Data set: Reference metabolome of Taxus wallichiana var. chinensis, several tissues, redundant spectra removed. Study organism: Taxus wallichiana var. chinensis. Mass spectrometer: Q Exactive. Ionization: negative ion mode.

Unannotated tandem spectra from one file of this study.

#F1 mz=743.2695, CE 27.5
strong (>30%): 70.9101 125.0245 140.8253 175.0402 177.0186 279.9234 342.0293 379.2950 638.7988 699.2435

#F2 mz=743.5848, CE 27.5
strong (>30%): 277.2173
weak (<5%): 59.0139

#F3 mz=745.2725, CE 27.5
strong (>30%): 121.0295
medium (5-30%): 59.0138
weak (<5%): 255.2332

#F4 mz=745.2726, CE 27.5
strong (>30%): 121.0295
medium (5-30%): 59.0138

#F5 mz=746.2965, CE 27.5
strong (>30%): 59.9866 81.0610 106.0210 121.0292 152.9957 232.2943 238.7486 243.8213 255.2314 543.1072 586.9054

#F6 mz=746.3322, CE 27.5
strong (>30%): 61.9883
medium (5-30%): 125.0248 191.9858 289.8260 345.9457 588.9578 651.6055 691.3815

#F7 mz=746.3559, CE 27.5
strong (>30%): 121.0295

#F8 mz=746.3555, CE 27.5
strong (>30%): 121.0295
medium (5-30%): 61.9884

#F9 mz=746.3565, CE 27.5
strong (>30%): 121.0295

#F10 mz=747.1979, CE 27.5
strong (>30%): 116.9286

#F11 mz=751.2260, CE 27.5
strong (>30%): 165.0555 449.1246 467.1357 751.2244
medium (5-30%): 109.0290 125.0245 137.0247 149.0234 163.0397 165.0195 205.0511 247.0614 285.0753 289.0714 422.2200 437.1246 437.2796

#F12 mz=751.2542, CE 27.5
strong (>30%): 65.3109 75.5179 99.6726 232.2089

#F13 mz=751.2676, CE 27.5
strong (>30%): 165.0556 327.1083
medium (5-30%): 149.0246 150.0323 164.0478 195.0663 357.1198 463.0667 615.1151
weak (<5%): 163.0037 180.0426 283.0238 375.1297

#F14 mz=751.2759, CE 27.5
strong (>30%): 58.9033 88.0561 121.0295 128.1598 176.0229 224.7378 405.0215 430.5145

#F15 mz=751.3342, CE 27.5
strong (>30%): 269.0455

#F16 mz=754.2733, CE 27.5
strong (>30%): 61.9884

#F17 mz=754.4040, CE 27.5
strong (>30%): 61.9884

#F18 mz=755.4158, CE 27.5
strong (>30%): 755.4158
medium (5-30%): 55.9513 74.9641 76.9536 199.9823

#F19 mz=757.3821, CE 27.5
strong (>30%): 59.0139 185.1184
medium (5-30%): 121.0296

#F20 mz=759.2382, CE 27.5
strong (>30%): 379.1149
medium (5-30%): 122.0614 148.0407 150.0560 178.0510 192.0301 194.0459 230.1189 231.1145 255.1140 273.1240
weak (<5%): 125.0246 132.0452 177.0186 184.0612 200.0720 212.1078 299.1037 343.0928

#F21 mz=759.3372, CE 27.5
strong (>30%): 759.3335
medium (5-30%): 71.0141 85.1025 113.0369 121.0298 282.8884

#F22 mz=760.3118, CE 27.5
strong (>30%): 121.0295
medium (5-30%): 93.0042 93.0163 122.0331 125.0246 191.8040 472.8417 501.7759

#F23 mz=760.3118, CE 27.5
strong (>30%): 71.0790 85.0342 107.0144 125.0242 352.4243 488.4943 623.9955 677.8085

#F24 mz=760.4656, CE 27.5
strong (>30%): 177.0194 733.4550
medium (5-30%): 61.9884 269.2118 285.2071

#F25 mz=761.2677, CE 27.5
strong (>30%): 162.0687 265.0719
medium (5-30%): 175.0761 177.0916 221.0827 235.0608

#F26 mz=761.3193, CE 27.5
strong (>30%): 59.0138 121.0295
medium (5-30%): 255.2331
weak (<5%): 61.9884

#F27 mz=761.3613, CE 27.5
strong (>30%): 181.0871 343.1399

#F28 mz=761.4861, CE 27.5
strong (>30%): 177.0193 761.4863
medium (5-30%): 269.2122 313.2386
weak (<5%): 133.0296 149.0246

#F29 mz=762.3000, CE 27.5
strong (>30%): 61.9883
weak (<5%): 59.0138 165.0554

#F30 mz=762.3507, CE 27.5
strong (>30%): 121.0295

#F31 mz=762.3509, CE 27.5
strong (>30%): 121.0295

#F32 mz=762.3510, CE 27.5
strong (>30%): 121.0295

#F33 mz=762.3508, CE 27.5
strong (>30%): 121.0295

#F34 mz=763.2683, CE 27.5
strong (>30%): 153.0557
medium (5-30%): 123.0452 315.1088 447.1512

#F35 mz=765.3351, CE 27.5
strong (>30%): 59.0138 197.1185 241.1082
weak (<5%): 57.0345 137.0975 181.0871

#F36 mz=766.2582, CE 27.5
strong (>30%): 61.9884

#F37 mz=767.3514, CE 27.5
strong (>30%): 59.0139
medium (5-30%): 567.2453

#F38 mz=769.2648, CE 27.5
strong (>30%): 59.0138
medium (5-30%): 85.1105 114.9179 152.1500 195.7668 236.1773 262.7378 298.7266 299.9951 666.8500 719.2308

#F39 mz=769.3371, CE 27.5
strong (>30%): 211.1328 223.1337 229.1454 327.2182 769.3315
medium (5-30%): 54.9065 110.9294 171.1021 556.5453

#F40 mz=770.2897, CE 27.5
strong (>30%): 61.9884
medium (5-30%): 59.0139

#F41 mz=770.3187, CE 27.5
strong (>30%): 121.0295 770.3189
medium (5-30%): 99.0452 165.0918 244.0974 262.1084 319.1552 525.2142
weak (<5%): 98.0610 119.0501

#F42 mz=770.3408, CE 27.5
strong (>30%): 59.0138
medium (5-30%): 148.0774 176.0716 190.0884 218.0821 223.1346 311.1655
weak (<5%): 371.1851 650.3025

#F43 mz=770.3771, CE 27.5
strong (>30%): 59.0139

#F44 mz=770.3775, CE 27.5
strong (>30%): 59.0139

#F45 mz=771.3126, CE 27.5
strong (>30%): 116.9286
weak (<5%): 99.9258

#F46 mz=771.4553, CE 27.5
strong (>30%): 211.1342 249.1862
medium (5-30%): 59.0139 183.1384 447.2220 679.4091
weak (<5%): 253.0918 258.7440 430.4032 558.0030

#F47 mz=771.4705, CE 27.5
strong (>30%): 97.0659 219.1391 263.1290
medium (5-30%): 165.0196 191.1081 235.1343

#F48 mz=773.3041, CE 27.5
strong (>30%): 59.0138
medium (5-30%): 121.0295

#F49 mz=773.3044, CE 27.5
strong (>30%): 59.0138

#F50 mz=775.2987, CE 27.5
strong (>30%): 59.0139 121.0295
medium (5-30%): 147.0453 325.1447

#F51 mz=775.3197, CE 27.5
strong (>30%): 59.0139 121.0295

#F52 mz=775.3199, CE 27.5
strong (>30%): 121.0295
medium (5-30%): 59.0139

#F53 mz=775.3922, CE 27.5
strong (>30%): 151.0764 217.1232 279.1238
medium (5-30%): 136.0525 151.1129 168.0792 169.0877 184.0893 189.1286 199.1124 205.1235 215.1071 235.1326
weak (<5%): 97.0294 99.0452 139.0765 179.0713 187.1128 201.0917 202.1000

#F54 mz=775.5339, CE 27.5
strong (>30%): 61.9883

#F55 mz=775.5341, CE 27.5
strong (>30%): 61.9884

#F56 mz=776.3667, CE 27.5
strong (>30%): 59.0139 121.0295
medium (5-30%): 192.1036 419.1703 734.3184
weak (<5%): 359.1504

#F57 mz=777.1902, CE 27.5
strong (>30%): 193.0506
medium (5-30%): 134.0377 149.0609 178.0275 355.1028 471.1145
weak (<5%): 71.0137 453.1027

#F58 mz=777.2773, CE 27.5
strong (>30%): 285.0406
weak (<5%): 329.1760

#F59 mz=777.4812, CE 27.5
strong (>30%): 265.1812 293.2125
medium (5-30%): 167.1080 195.1392 223.1347 253.0922
weak (<5%): 59.0138 299.1982

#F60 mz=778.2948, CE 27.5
strong (>30%): 61.9884
medium (5-30%): 59.0138

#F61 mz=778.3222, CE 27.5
strong (>30%): 59.0139 208.0981 285.0395 286.0426
medium (5-30%): 73.9312 100.0646 148.9080 209.1177 217.9458 227.1299 247.2945 564.2621 717.6402

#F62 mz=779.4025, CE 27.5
strong (>30%): 223.1340
medium (5-30%): 195.1389 205.1235
weak (<5%): 167.1078 179.1441

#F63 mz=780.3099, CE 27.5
strong (>30%): 61.9884
medium (5-30%): 121.0295 122.0325
